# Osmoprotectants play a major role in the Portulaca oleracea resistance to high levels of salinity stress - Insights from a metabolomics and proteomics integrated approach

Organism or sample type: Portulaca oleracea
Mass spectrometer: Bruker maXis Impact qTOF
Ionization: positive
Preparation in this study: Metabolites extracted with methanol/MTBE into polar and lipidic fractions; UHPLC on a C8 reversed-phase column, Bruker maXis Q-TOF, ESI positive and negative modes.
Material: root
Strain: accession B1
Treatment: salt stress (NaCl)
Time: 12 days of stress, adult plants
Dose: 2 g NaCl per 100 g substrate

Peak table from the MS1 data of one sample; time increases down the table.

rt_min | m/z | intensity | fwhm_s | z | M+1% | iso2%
11.01 | 388.253 | 1.1e3 | 9 | - | - | -
11.01 | 297.878 | 1.0e3 | 6 | - | - | -
11.01 | 835.936 | 9.0e2 | 9 | 3 | 125 | -
11.01 | 1071.266 | 7.4e2 | 5 | - | - | -
11.01 | 781.057 | 7.2e2 | 6 | - | - | -
11.01 | 549.407 | 9.2e2 | 23 | - | - | -
11.01 | 377.327 | 7.4e2 | 13 | - | - | -
11.02 | 758.221 | 9.0e2 | 19 | - | - | -
11.02 | 838.599 | 8.9e2 | 21 | - | - | -
11.02 | 362.866 | 8.4e2 | 9 | - | - | -
11.04 | 693.636 | 1.0e3 | 27 | - | - | -
11.04 | 720.189 | 9.1e2 | 17 | - | - | -
11.05 | 324.152 | 1.0e3 | 15 | - | - | -
11.05 | 468.387 | 8.0e2 | 10 | - | - | -
11.06 | 780.557 | 7.6e2 | 11 | - | - | -
11.06 | 681.493 | 1.0e3 | 28 | - | - | -
11.06 | 623.030 | 7.6e2 | 13 | - | - | -
11.06 | 406.329 | 7.5e2 | 5 | - | - | -
11.07 | 925.660 | 9.6e2 | 20 | - | - | -
11.07 | 719.855 | 8.8e2 | 22 | - | - | -
11.08 | 954.683 | 8.4e2 | 6 | - | - | -
11.08 | 810.076 | 7.9e2 | 3 | - | - | -
11.09 | 344.228 | 1.0e3 | 35 | - | - | -
11.09 | 868.120 | 1.0e3 | 15 | - | - | -
11.09 | 722.514 | 9.5e2 | 17 | - | - | -
11.09 | 701.177 | 8.9e2 | 5 | - | - | -
11.09 | 482.405 | 7.9e2 | 9 | - | - | -
11.09 | 360.321 | 7.6e2 | 8 | - | - | -
11.09 | 571.390 | 7.0e2 | 2 | - | - | -
11.10 | 778.230 | 1.1e3 | 25 | - | - | -
11.10 | 983.699 | 7.7e2 | 12 | - | - | -
11.11 | 306.894 | 1.0e3 | 46 | - | - | -
11.11 | 797.243 | 8.8e2 | 5 | - | - | -
11.11 | 971.706 | 7.5e2 | 4 | - | - | -
11.11 | 715.566 | 7.1e2 | 9 | - | - | -
11.11 | 863.674 | 1.0e3 | 17 | 1 | 79 | -
11.11 | 700.509 | 7.9e2 | 7 | - | - | -
11.12 | 509.851 | 9.2e2 | 5 | - | - | -
11.12 | 984.203 | 7.9e2 | 12 | - | - | -
11.12 | 489.803 | 7.5e2 | 4 | - | - | -
11.13 | 378.900 | 1.3e3 | 28 | - | - | -
11.14 | 1042.244 | 8.5e2 | 8 | - | - | -
11.14 | 926.161 | 8.0e2 | 19 | - | - | -
11.14 | 360.321 | 7.6e2 | 8 | - | - | -
11.14 | 661.812 | 7.5e2 | 10 | - | - | -
11.16 | 388.256 | 9.2e2 | 6 | - | - | -
11.16 | 758.551 | 8.0e2 | 6 | - | - | -
11.16 | 324.152 | 7.9e2 | 11 | - | - | -
11.16 | 925.759 | 7.8e2 | 4 | - | - | -
11.17 | 867.619 | 1.2e3 | 29 | - | - | -
11.17 | 879.647 | 1.0e3 | 17 | - | - | -
11.17 | 353.266 | 1.0e3 | 17 | - | - | -
11.17 | 896.640 | 9.2e2 | 23 | - | - | -
11.17 | 473.827 | 9.0e2 | 6 | - | - | -
11.17 | 368.879 | 7.5e2 | 7 | - | - | -
11.18 | 1521.968 | 9.8e2 | 4 | - | - | -
11.18 | 701.178 | 9.0e2 | 4 | - | - | -
11.18 | 297.242 | 8.3e2 | 8 | - | - | -
11.19 | 433.331 | 8.7e2 | 24 | - | - | -
11.20 | 681.159 | 8.2e2 | 5 | - | - | -
11.20 | 458.261 | 7.6e2 | 10 | - | - | -
11.21 | 817.259 | 7.4e2 | 14 | - | - | -
11.21 | 751.535 | 9.5e2 | 17 | - | - | -
11.21 | 875.305 | 9.0e2 | 3 | - | - | -
11.21 | 1013.226 | 8.7e2 | 2 | - | - | -
11.22 | 816.926 | 1.1e3 | 12 | - | - | -
11.22 | 482.405 | 8.0e2 | 14 | - | - | -
11.23 | 367.113 | 9.1e2 | 28 | - | - | -
11.23 | 955.181 | 8.0e2 | 4 | - | - | -
11.24 | 874.968 | 1.1e3 | 7 | - | - | -
11.24 | 1041.744 | 8.3e2 | 6 | 1 | 72 | -
11.24 | 720.524 | 7.5e2 | 6 | - | - | -
11.24 | 913.661 | 7.4e2 | 4 | - | - | -
11.25 | 797.579 | 9.7e2 | 4 | - | - | -
11.25 | 809.576 | 9.3e2 | 16 | - | - | -
11.26 | 438.378 | 8.3e2 | 18 | - | - | -
11.27 | 758.884 | 1.1e3 | 29 | - | - | -
11.28 | 697.589 | 1.4e3 | 23 | - | - | -
11.28 | 984.204 | 7.6e2 | 7 | - | - | -
11.29 | 353.266 | 1.0e3 | 8 | - | - | -
11.29 | 868.121 | 7.8e2 | 5 | - | - | -
11.29 | 571.387 | 7.3e2 | 5 | - | - | -
11.30 | 897.142 | 1.2e3 | 6 | - | - | -
11.30 | 758.884 | 1.1e3 | 29 | - | - | -
11.30 | 778.566 | 8.8e2 | 6 | - | - | -
11.30 | 377.327 | 7.7e2 | 6 | - | - | -
11.31 | 700.843 | 1.2e3 | 20 | - | - | -
11.31 | 388.254 | 7.6e2 | 9 | - | - | -
11.32 | 473.828 | 1.1e3 | 34 | - | - | -
11.32 | 722.515 | 7.6e2 | 2 | - | - | -
11.32 | 983.704 | 7.1e2 | 6 | - | - | -
11.33 | 393.296 | 1.3e3 | 49 | - | - | -
11.33 | 797.912 | 1.0e3 | 8 | - | - | -
11.33 | 715.567 | 8.9e2 | 5 | - | - | -
11.33 | 642.803 | 7.2e2 | 5 | - | - | -
11.34 | 780.557 | 1.3e3 | 14 | - | - | -
11.34 | 759.219 | 1.2e3 | 141 | - | - | -
11.34 | 838.598 | 9.9e2 | 13 | - | - | -
11.34 | 875.302 | 9.3e2 | 4 | - | - | -
11.34 | 391.341 | 8.9e2 | 4 | - | - | -
11.34 | 926.163 | 8.2e2 | 6 | - | - | -
11.35 | 1042.245 | 8.0e2 | 2 | - | - | -
11.35 | 483.344 | 8.9e2 | 3 | - | - | -
11.35 | 835.938 | 7.6e2 | 4 | - | - | -
11.36 | 468.389 | 1.1e3 | 14 | - | - | -
11.36 | 360.324 | 7.2e2 | 4 | - | - | -
11.37 | 698.642 | 9.0e2 | 10 | - | - | -
11.40 | 491.837 | 1.4e3 | 141 | - | - | -
11.40 | 345.138 | 8.6e2 | 6 | - | - | -
11.40 | 453.783 | 8.4e2 | 4 | - | - | -
11.40 | 681.159 | 8.3e2 | 4 | 3 | 86 | -
11.40 | 720.191 | 7.9e2 | 11 | - | - | -
11.40 | 531.853 | 7.5e2 | 2 | - | - | -
11.41 | 777.897 | 1.0e3 | 9 | - | - | -
11.41 | 378.901 | 8.8e2 | 8 | - | - | -
11.41 | 684.202 | 8.0e2 | 6 | - | - | -
11.42 | 354.285 | 1.3e3 | 13 | - | - | -
11.42 | 431.242 | 8.6e2 | 11 | - | - | -
11.42 | 723.016 | 8.0e2 | 10 | - | - | -
11.45 | 367.114 | 1.1e3 | 11 | - | - | -
11.45 | 406.329 | 9.3e2 | 17 | - | - | -
11.46 | 925.661 | 1.0e3 | 16 | - | - | -
11.46 | 839.099 | 9.3e2 | 14 | - | - | -
11.46 | 1013.224 | 7.7e2 | 15 | - | - | -
11.47 | 797.913 | 1.1e3 | 7 | - | - | -
11.47 | 897.140 | 9.1e2 | 8 | 2 | 67 | -
11.47 | 360.323 | 8.8e2 | 7 | - | - | -
11.48 | 359.316 | 7.8e2 | 11 | - | - | -
11.49 | 424.896 | 1.4e3 | 45 | - | - | -
11.49 | 531.853 | 1.2e3 | 3 | - | - | -
11.49 | 984.205 | 8.8e2 | 14 | - | - | -
11.49 | 777.897 | 7.6e2 | 11 | - | - | -
11.50 | 1041.742 | 1.1e3 | 6 | 2 | 86 | -
11.50 | 521.770 | 1.1e3 | 3 | - | - | -
11.50 | 523.862 | 8.9e2 | 4 | - | - | -
11.50 | 1521.970 | 8.5e2 | 4 | - | - | -
11.50 | 297.877 | 9.3e2 | 4 | - | - | -
11.50 | 720.190 | 8.2e2 | 7 | - | - | -
11.51 | 353.267 | 7.6e2 | 8 | - | - | -
11.52 | 739.536 | 1.0e3 | 76 | - | - | -
11.52 | 397.271 | 8.2e2 | 5 | - | - | -
11.52 | 700.510 | 8.2e2 | 8 | - | - | -
11.53 | 780.555 | 9.0e2 | 10 | - | - | -
11.54 | 378.901 | 9.1e2 | 3 | - | - | -
11.55 | 308.195 | 7.7e2 | 2 | - | - | -
11.57 | 482.404 | 1.1e3 | 27 | - | - | -
11.57 | 1013.225 | 9.7e2 | 7 | - | - | -
11.57 | 816.925 | 9.5e2 | 39 | - | - | -
11.57 | 739.873 | 9.4e2 | 6 | - | - | -
11.60 | 954.685 | 9.1e2 | 5 | 2 | 106 | -
11.60 | 308.192 | 7.3e2 | 4 | - | - | -
11.60 | 797.579 | 1.0e3 | 17 | - | - | -
11.60 | 300.929 | 7.6e2 | 8 | - | - | -
11.61 | 855.621 | 8.9e2 | 4 | - | - | -
11.62 | 378.900 | 1.0e3 | 12 | - | - | -
11.62 | 720.189 | 7.5e2 | 9 | - | - | -
11.63 | 632.545 | 1.3e3 | 18 | - | - | -
11.64 | 489.808 | 1.3e3 | 5 | - | - | -
11.64 | 297.243 | 8.7e2 | 4 | - | - | -
11.65 | 354.284 | 1.0e3 | 4 | - | - | -
11.65 | 758.883 | 9.7e2 | 6 | - | - | -
11.65 | 359.316 | 7.2e2 | 3 | - | - | -
11.65 | 778.230 | 9.6e2 | 7 | 3 | 84 | -
11.66 | 868.120 | 8.5e2 | 18 | - | - | -
11.66 | 397.271 | 8.0e2 | 14 | - | - | -
11.67 | 797.243 | 1.0e3 | 24 | - | - | -
11.67 | 739.203 | 8.9e2 | 10 | - | - | -
11.68 | 954.684 | 1.0e3 | 22 | - | - | -
11.68 | 315.156 | 9.8e2 | 5 | - | - | -
11.68 | 623.028 | 7.8e2 | 6 | - | - | -
11.68 | 839.101 | 7.2e2 | 3 | - | - | -
11.69 | 388.254 | 1.1e3 | 19 | - | - | -
11.69 | 362.866 | 8.0e2 | 9 | - | - | -
11.69 | 509.847 | 7.2e2 | 6 | - | - | -
11.70 | 523.864 | 9.6e2 | 21 | - | - | -
11.70 | 809.576 | 8.2e2 | 13 | - | - | -
11.70 | 649.519 | 7.7e2 | 12 | - | - | -
11.71 | 758.549 | 1.0e3 | 4 | - | - | -
11.71 | 471.494 | 9.0e2 | 4 | - | - | -
11.72 | 549.406 | 8.8e2 | 23 | - | - | -
11.72 | 359.315 | 8.6e2 | 3 | - | - | -
11.72 | 679.541 | 8.4e2 | 11 | - | - | -
11.72 | 836.610 | 7.5e2 | 3 | - | - | -
11.73 | 438.378 | 9.2e2 | 16 | - | - | -
11.73 | 855.620 | 7.7e2 | 8 | - | - | -
11.74 | 867.621 | 9.1e2 | 10 | - | - | -
11.74 | 896.638 | 8.7e2 | 11 | - | - | -
11.75 | 894.313 | 9.6e2 | 12 | - | - | -
11.75 | 664.462 | 9.0e2 | 14 | - | - | -
11.75 | 489.806 | 8.4e2 | 5 | - | - | -
11.75 | 433.331 | 8.1e2 | 18 | - | - | -
11.75 | 642.800 | 7.1e2 | 5 | - | - | -
11.76 | 836.272 | 1.1e3 | 18 | - | - | -
11.76 | 306.894 | 9.3e2 | 13 | - | - | -
11.76 | 752.036 | 8.6e2 | 7 | - | - | -
11.76 | 379.014 | 8.3e2 | 6 | - | - | -
11.76 | 1013.227 | 7.8e2 | 3 | - | - | -
11.77 | 345.133 | 1.4e3 | 47 | - | - | -
11.77 | 758.884 | 1.0e3 | 31 | - | - | -
11.77 | 810.078 | 9.6e2 | 11 | - | - | -
